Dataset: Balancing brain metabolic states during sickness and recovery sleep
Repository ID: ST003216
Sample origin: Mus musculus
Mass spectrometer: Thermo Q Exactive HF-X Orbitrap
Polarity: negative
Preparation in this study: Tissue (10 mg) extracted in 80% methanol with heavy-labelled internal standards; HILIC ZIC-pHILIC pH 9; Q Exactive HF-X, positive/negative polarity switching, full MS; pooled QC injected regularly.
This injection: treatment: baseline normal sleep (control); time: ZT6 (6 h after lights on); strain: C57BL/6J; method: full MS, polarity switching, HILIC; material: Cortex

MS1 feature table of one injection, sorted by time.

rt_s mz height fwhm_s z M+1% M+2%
338 96.9695 1.6e6 17 - - -
338 84.0090 1.1e6 22 - - -
339 107.0362 2.3e6 5 1 3 -
339 109.0406 1.3e6 7 - - -
339 132.0566 1.1e6 5 1 7 -
339 121.0518 1.0e6 5 - - -
339 163.0625 7.5e5 8 - - -
339 148.0515 7.4e5 5 - - -
339 136.0515 6.5e5 5 - - -
339 145.0519 6.2e5 5 - - -
339 131.0362 5.9e5 5 - - -
339 134.0359 5.6e5 5 - - -
339 124.0515 5.4e5 6 - - -
339 122.0358 5.3e5 5 - - -
339 133.0518 5.0e5 5 - - -
339 91.0300 4.6e5 7 - - -
339 108.0202 4.2e5 5 - - -
339 171.0677 3.9e5 12 - - -
339 150.0671 3.7e5 5 - - -
339 147.0675 3.6e5 5 - - -
339 159.0676 3.5e5 9 - - -
339 175.0624 3.5e5 15 - - -
339 66.0097 3.4e5 9 - - -
341 166.9935 1.1e6 8 - - -
345 163.0624 4.7e5 10 - - -
347 121.0293 4.1e6 7 - - -
347 143.1076 3.2e6 7 - - -
347 166.9935 9.4e5 6 - - -
349 78.9188 1.7e6 21 - - -
349 84.0090 1.1e6 16 - - -
349 142.9170 5.8e5 20 - - -
349 252.9351 4.0e5 22 - - -
350 166.9935 1.0e6 7 - - -
352 101.0607 4.2e6 20 - - -
352 80.9167 1.9e6 24 - - -
354 85.0294 1.1e6 23 - - -
354 132.0300 4.0e5 28 - - -
354 254.9331 4.0e5 23 - - -
355 121.0293 4.2e6 8 - - -
355 129.0920 2.5e6 44 - - -
355 320.0918 1.1e6 19 - - -
355 140.9191 5.4e5 21 - - -
356 138.0195 3.5e6 26 - - -
356 143.1075 3.2e6 16 - - -
356 96.9695 1.7e6 27 - - -
356 270.9457 1.2e6 25 - - -
356 272.9437 1.1e6 23 1 7 -
356 131.0905 9.4e5 7 - - -
357 147.0297 6.6e5 26 - - -
357 174.9565 4.9e5 14 - - -
358 169.0981 9.8e5 142 - - -
358 155.0461 6.5e5 12 - - -
359 121.0293 4.2e6 5 - - -
359 219.1752 2.9e6 40 - - -
359 102.0559 7.7e5 38 - - -
361 178.0719 6.8e5 16 1 8 -
361 96.9773 4.8e5 62 - - -
361 136.1009 4.8e5 14 1 16 11
362 116.0715 5.4e5 17 - - -
363 202.1083 3.9e5 19 - - -
364 101.0607 4.3e6 11 - - -
364 95.9800 8.2e5 44 - - -
364 123.0215 6.3e5 26 - - -
364 264.1086 5.4e5 17 1 13 -
365 172.9577 8.2e5 24 - - -
366 173.0089 7.4e5 17 - - -
367 138.0195 3.4e6 6 - - -
369 121.0294 4.1e6 7 - - -
369 93.0345 3.7e6 28 - - -
369 95.9800 7.9e5 5 - - -
370 147.0297 8.9e5 12 - - -
372 105.0192 5.6e5 36 - - -
373 129.0920 2.4e6 5 - - -
374 95.9801 9.1e5 8 - - -
375 87.0451 3.5e6 20 - - -
375 173.0090 1.0e6 9 - - -
375 174.9565 7.0e5 17 - - -
376 91.0220 4.6e6 6 - - -
376 138.0195 3.6e6 19 1 8 -
376 166.9935 1.0e6 27 - - -
376 268.0707 3.9e5 11 - - -
378 135.0311 2.7e6 10 1 6 -
378 449.0243 4.2e5 12 1 15 -
378 94.9901 3.7e5 14 - - -
379 143.1076 3.2e6 16 - - -
379 84.0090 1.3e6 21 - - -
379 147.0298 1.2e6 9 - - -
379 111.0086 1.1e6 36 - - -
379 478.1612 8.2e5 12 1 20 -
379 254.0152 4.2e5 32 - - -
379 535.1544 3.6e5 10 1 23 -
380 85.0294 1.1e6 16 - - -
380 391.0646 4.8e5 28 1 15 -
381 101.0606 4.2e6 58 - - -
381 93.0345 3.7e6 46 - - -
381 129.0920 2.4e6 6 - - -
381 87.0087 7.7e5 7 - - -
382 121.0294 4.1e6 15 - - -
382 219.1753 3.0e6 24 - - -
382 173.0090 1.4e6 7 - - -
